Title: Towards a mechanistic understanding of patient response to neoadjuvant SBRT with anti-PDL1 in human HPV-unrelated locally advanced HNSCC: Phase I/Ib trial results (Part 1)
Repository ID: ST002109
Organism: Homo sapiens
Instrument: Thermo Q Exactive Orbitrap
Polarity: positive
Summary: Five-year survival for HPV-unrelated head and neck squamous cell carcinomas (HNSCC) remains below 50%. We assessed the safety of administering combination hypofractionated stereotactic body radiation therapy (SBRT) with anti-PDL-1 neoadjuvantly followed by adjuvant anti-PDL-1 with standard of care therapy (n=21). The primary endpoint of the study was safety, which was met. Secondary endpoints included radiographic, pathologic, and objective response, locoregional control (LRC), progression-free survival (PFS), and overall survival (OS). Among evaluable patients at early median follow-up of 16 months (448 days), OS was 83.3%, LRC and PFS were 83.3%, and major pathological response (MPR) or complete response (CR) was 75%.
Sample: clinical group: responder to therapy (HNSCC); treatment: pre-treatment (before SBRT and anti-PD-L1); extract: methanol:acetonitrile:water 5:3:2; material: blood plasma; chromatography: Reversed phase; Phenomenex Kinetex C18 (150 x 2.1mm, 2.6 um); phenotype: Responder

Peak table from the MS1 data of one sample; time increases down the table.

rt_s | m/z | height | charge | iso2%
113 | 140.107 | 7.0e4 | - | -
113 | 149.045 | 7.0e4 | - | -
113 | 271.227 | 6.6e4 | - | -
113 | 158.081 | 6.5e4 | - | -
113 | 127.075 | 5.7e4 | - | -
113 | 299.258 | 5.7e4 | - | -
113 | 183.102 | 5.5e4 | - | -
113 | 465.128 | 5.2e4 | - | -
113 | 207.174 | 4.7e4 | - | -
113 | 348.014 | 4.5e4 | - | -
113 | 81.018 | 3.9e4 | - | -
113 | 314.232 | 2.5e5 | - | -
113 | 69.046 | 1.5e5 | - | -
113 | 176.071 | 1.2e5 | - | -
113 | 283.263 | 9.5e4 | - | -
113 | 276.174 | 9.4e4 | - | -
113 | 309.227 | 8.9e4 | - | -
113 | 790.557 | 7.8e4 | - | -
113 | 117.066 | 6.8e4 | - | -
113 | 159.084 | 5.5e4 | - | -
113 | 139.112 | 5.4e4 | - | -
113 | 610.183 | 5.3e4 | - | -
113 | 185.116 | 5.2e4 | - | -
113 | 73.048 | 4.5e4 | - | -
113 | 228.232 | 4.2e4 | - | -
113 | 170.118 | 3.4e4 | - | -
114 | 103.051 | 9.8e4 | - | -
114 | 107.071 | 9.1e4 | - | -
114 | 89.060 | 9.0e4 | - | -
114 | 212.201 | 6.5e4 | - | -
114 | 115.074 | 5.8e4 | - | -
114 | 102.075 | 4.2e4 | - | -
114 | 520.139 | 3.6e4 | - | -
114 | 99.081 | 3.3e4 | - | -
114 | 585.270 | 2.4e5 | 1 | -
114 | 593.157 | 6.1e4 | - | -
115 | 500.277 | 6.1e4 | - | -
115 | 212.164 | 6.3e4 | - | -
115 | 178.086 | 6.2e4 | - | -
115 | 132.531 | 5.4e4 | - | -
115 | 267.185 | 4.3e4 | - | -
115 | 135.080 | 3.9e4 | - | -
115 | 197.117 | 3.9e4 | - | -
115 | 223.988 | 1.7e5 | - | -
115 | 140.011 | 1.6e5 | - | -
115 | 508.376 | 1.3e5 | 1 | -
115 | 155.047 | 1.2e5 | - | -
115 | 85.068 | 1.1e5 | - | -
115 | 95.061 | 1.0e5 | - | -
115 | 140.071 | 4.7e4 | - | -
115 | 322.077 | 4.0e4 | - | -
115 | 241.179 | 3.5e4 | - | -
115 | 94.547 | 3.3e4 | - | -
115 | 179.106 | 3.2e4 | - | -
116 | 111.021 | 2.2e5 | - | -
116 | 81.045 | 2.0e5 | - | -
116 | 83.487 | 1.4e5 | - | -
116 | 130.159 | 7.9e4 | - | -
116 | 342.277 | 7.7e4 | - | -
116 | 127.016 | 6.0e4 | - | -
116 | 123.117 | 5.8e4 | - | -
116 | 768.552 | 5.3e4 | - | -
116 | 100.113 | 5.1e4 | - | -
116 | 299.061 | 4.8e4 | - | -
116 | 130.123 | 4.1e4 | - | -
116 | 174.128 | 4.0e4 | - | -
116 | 184.985 | 3.2e4 | - | -
116 | 343.285 | 2.3e5 | 2 | -
116 | 98.985 | 1.8e5 | - | -
116 | 105.043 | 1.6e5 | - | -
116 | 142.123 | 1.5e5 | - | -
116 | 131.534 | 1.1e5 | - | -
116 | 732.552 | 9.7e4 | - | -
116 | 240.180 | 7.9e4 | - | -
116 | 149.060 | 6.6e4 | - | -
116 | 200.164 | 6.4e4 | - | -
116 | 384.295 | 6.3e4 | - | -
116 | 171.138 | 6.1e4 | - | -
116 | 211.169 | 5.8e4 | - | -
116 | 558.290 | 5.3e4 | - | -
116 | 190.086 | 5.2e4 | - | -
116 | 181.122 | 5.2e4 | - | -
116 | 717.589 | 5.2e4 | - | -
116 | 729.589 | 5.0e4 | - | -
116 | 197.153 | 4.9e4 | - | -
116 | 796.582 | 4.8e4 | - | -
116 | 281.247 | 4.3e4 | - | -
116 | 115.077 | 4.2e4 | - | -
116 | 98.072 | 4.2e4 | - | -
116 | 179.143 | 4.0e4 | - | -
116 | 141.127 | 4.0e4 | - | -
116 | 193.122 | 4.0e4 | - | -
116 | 658.223 | 4.0e4 | - | -
116 | 330.227 | 3.9e4 | - | -
116 | 205.086 | 3.8e4 | - | -
116 | 188.128 | 3.8e4 | - | -
116 | 229.143 | 3.7e4 | - | -
116 | 255.159 | 3.6e4 | - | -
116 | 754.536 | 3.3e4 | - | -
116 | 119.086 | 3.3e4 | - | -
116 | 483.327 | 3.0e4 | - | -
116 | 521.136 | 2.9e4 | - | -
116 | 225.185 | 2.8e4 | - | -
116 | 244.190 | 2.7e5 | - | -
116 | 772.584 | 2.7e5 | 1 | -
116 | 504.308 | 2.5e5 | 1 | -
116 | 480.344 | 2.4e5 | 1 | -
116 | 468.308 | 2.2e5 | 1 | -
116 | 689.558 | 2.2e5 | - | -
116 | 785.650 | 1.8e5 | - | -
116 | 510.355 | 1.6e5 | 1 | -
116 | 813.683 | 1.6e5 | 1 | -
116 | 811.667 | 1.5e5 | 1 | -
116 | 82.638 | 1.4e5 | - | -
116 | 720.552 | 1.4e5 | 1 | -
116 | 125.000 | 1.4e5 | - | -
116 | 226.216 | 1.3e5 | - | -
116 | 171.076 | 1.3e5 | - | -
116 | 566.321 | 1.2e5 | 1 | -
116 | 482.360 | 1.0e5 | - | -
116 | 759.634 | 1.0e5 | - | -
116 | 744.552 | 1.0e5 | 1 | -
116 | 570.355 | 1.0e5 | - | -
116 | 382.271 | 1.0e5 | - | -
116 | 255.206 | 8.7e4 | - | -
116 | 328.248 | 8.3e4 | - | -
116 | 508.340 | 8.1e4 | - | -
116 | 141.091 | 8.0e4 | - | -
116 | 466.316 | 7.9e4 | - | -
116 | 129.127 | 7.5e4 | - | -
116 | 352.291 | 6.8e4 | - | -
116 | 800.614 | 6.6e4 | - | -
116 | 269.211 | 6.3e4 | - | -
116 | 757.620 | 6.1e4 | - | -
116 | 153.127 | 5.7e4 | - | -
116 | 168.065 | 5.7e4 | - | -
116 | 111.081 | 5.7e4 | - | -
116 | 731.604 | 5.5e4 | - | -
116 | 269.201 | 5.5e4 | - | -
116 | 329.270 | 5.5e4 | - | -
116 | 805.553 | 5.4e4 | - | -
116 | 297.242 | 5.4e4 | - | -
116 | 88.113 | 5.4e4 | - | -
116 | 476.276 | 5.3e4 | - | -
116 | 832.583 | 5.1e4 | - | -
116 | 166.026 | 5.0e4 | - | -
116 | 787.662 | 4.9e4 | - | -
116 | 168.077 | 4.7e4 | - | -
116 | 144.138 | 4.6e4 | - | -
116 | 87.045 | 4.6e4 | - | -
116 | 390.112 | 4.4e4 | - | -
116 | 791.561 | 4.4e4 | - | -
116 | 139.112 | 4.0e4 | - | -
116 | 194.525 | 3.7e4 | - | -
116 | 333.206 | 2.9e4 | - | -
117 | 83.487 | 1.5e5 | - | -
117 | 82.639 | 1.5e5 | - | -
117 | 812.614 | 6.8e4 | - | -
117 | 227.200 | 6.1e4 | - | -
117 | 216.196 | 6.1e4 | - | -
117 | 367.268 | 4.9e4 | - | -
117 | 770.566 | 4.6e4 | - | -
117 | 89.069 | 4.3e4 | - | -
117 | 799.667 | 3.8e4 | - | -
117 | 315.264 | 3.4e4 | - | -
117 | 182.081 | 3.4e4 | - | -
117 | 235.133 | 2.9e4 | - | -
117 | 195.102 | 2.5e4 | - | -
117 | 690.562 | 1.2e5 | - | -
117 | 347.221 | 8.7e4 | - | -
117 | 646.415 | 6.0e4 | - | -
117 | 816.573 | 5.7e4 | - | -
117 | 622.407 | 5.1e4 | - | -
117 | 131.082 | 4.7e4 | - | -
117 | 673.526 | 4.6e4 | - | -
117 | 731.539 | 4.4e4 | - | -
117 | 159.084 | 3.1e4 | - | -
118 | 239.118 | 2.7e5 | 1 | -
118 | 275.277 | 1.4e5 | - | -
118 | 804.550 | 7.8e4 | - | -
118 | 156.065 | 2.6e4 | - | -
118 | 773.651 | 2.5e4 | - | -
118 | 253.216 | 2.8e4 | - | -
118 | 483.363 | 2.4e4 | - | -
118 | 133.101 | 5.2e4 | - | -
118 | 769.555 | 2.8e4 | - | -
119 | 223.096 | 2.6e5 | 1 | -
119 | 543.327 | 1.3e5 | - | -
119 | 181.086 | 1.2e5 | - | -
119 | 151.112 | 8.2e4 | - | -
119 | 342.264 | 7.5e4 | - | -
119 | 703.213 | 2.9e4 | - | -
119 | 538.149 | 2.9e4 | - | -
119 | 299.079 | 2.9e4 | - | -
119 | 285.290 | 2.7e4 | - | -
119 | 802.592 | 2.2e4 | - | -
119 | 391.284 | 2.2e4 | - | -
119 | 277.201 | 2.0e4 | - | -
119 | 691.565 | 1.6e4 | - | -
119 | 730.537 | 7.5e4 | - | -
